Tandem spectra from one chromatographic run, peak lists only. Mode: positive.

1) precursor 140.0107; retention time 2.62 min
Mass:
78.959 78.997 80.992 88.990 90.988 91.911 94.982 97.006 98.010 99.003 106.963 109.982 117.015 118.994 123.978 124.964 125.004 125.974 128.005
intensity:
10 17 34 23 22 14 11 88 7 100 23 5 24 15 8 16 23 9 18

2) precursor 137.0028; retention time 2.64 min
Mass:
77.986 79.019 86.003 86.992 95.009 95.999 97.003 104.015 105.003 108.007 116.007 125.011
intensity:
39 5 26 50 100 97 10 52 5 7 9 7

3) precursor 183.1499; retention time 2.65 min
Mass:
70.956 71.929 72.079 72.935 88.908 88.951 90.948 102.947 106.931 108.958 114.978 115.983 116.912 123.993 124.985 132.924 134.918 135.927 144.911 144.992 145.918 149.971 150.932 150.951 152.930 153.941 153.995 168.967
intensity:
16 8 42 21 11 18 45 14 11 16 10 12 34 33 11 12 100 17 10 29 8 8 8 15 77 12 12 12

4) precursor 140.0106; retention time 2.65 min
Mass:
78.985 78.997 80.990 82.024 87.001 90.973 90.990 92.977 97.008 99.005 106.976 108.999 113.017 117.010 118.991 122.974 124.965 124.997 125.974
intensity:
7 11 10 7 6 9 5 8 100 50 7 15 6 13 8 4 16 6 13

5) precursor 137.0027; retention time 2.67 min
Mass:
77.987 79.991 86.003 86.992 87.931 87.997 95.008 96.000 96.995 104.015 116.007 125.012
intensity:
26 5 47 100 4 8 85 67 5 48 25 9

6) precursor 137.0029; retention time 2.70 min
Mass:
74.012 77.987 85.986 86.003 86.992 87.996 95.009 95.999 97.004 104.012 107.003 116.007 125.011
intensity:
7 24 4 23 85 7 93 100 10 25 6 22 9

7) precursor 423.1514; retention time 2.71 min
Mass:
81.032 129.071 131.086 143.089 144.060 145.067 149.063 150.071 151.041 157.055 157.100 158.104 180.086 184.971 186.097 202.075 207.114 223.078 235.114 237.099 245.102 250.922 263.103 291.103 309.113 310.116 327.116 328.133
intensity:
25 17 13 22 10 10 12 14 11 15 15 15 10 13 11 17 16 29 13 10 14 13 53 54 100 10 35 13

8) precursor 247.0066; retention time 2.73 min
Mass:
90.904 108.914 109.982 125.003 125.972 140.998 143.012 143.981 153.895 154.898 159.007 168.918 168.991 171.906 186.929 187.003 189.919 204.937
intensity:
14 8 5 13 6 4 23 21 19 4 100 33 22 36 48 59 7 5

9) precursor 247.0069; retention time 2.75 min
Mass:
90.903 99.003 108.914 109.976 117.015 125.002 126.924 140.996 143.011 143.983 153.895 159.007 168.921 168.990 171.907 171.973 186.929 187.003 188.925 189.917 204.943
intensity:
19 6 13 6 4 11 6 19 37 16 32 100 25 21 48 5 49 69 7 15 8

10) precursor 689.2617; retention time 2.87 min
Mass:
95.049 163.076 225.128 235.112 239.071 253.122 263.107 271.136 281.118 282.122 299.128 300.132 327.123 328.127 345.133 346.137
intensity:
4 4 6 5 9 17 5 6 48 6 51 8 37 6 100 13

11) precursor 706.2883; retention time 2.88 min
Mass:
161.060 253.123 281.118 282.121 299.129 300.131 327.123 328.129 345.134 346.137 362.161
intensity:
6 12 30 4 32 5 24 5 100 13 6

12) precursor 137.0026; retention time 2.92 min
Mass:
76.876 77.988 78.992 79.018 86.003 86.992 95.010 95.999 97.004 102.948 104.015 116.004 118.000
intensity:
4 25 7 4 24 62 100 90 7 4 49 16 4

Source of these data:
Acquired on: Maxis II HD Bruker q-TOF
This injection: run type: standard
Dataset: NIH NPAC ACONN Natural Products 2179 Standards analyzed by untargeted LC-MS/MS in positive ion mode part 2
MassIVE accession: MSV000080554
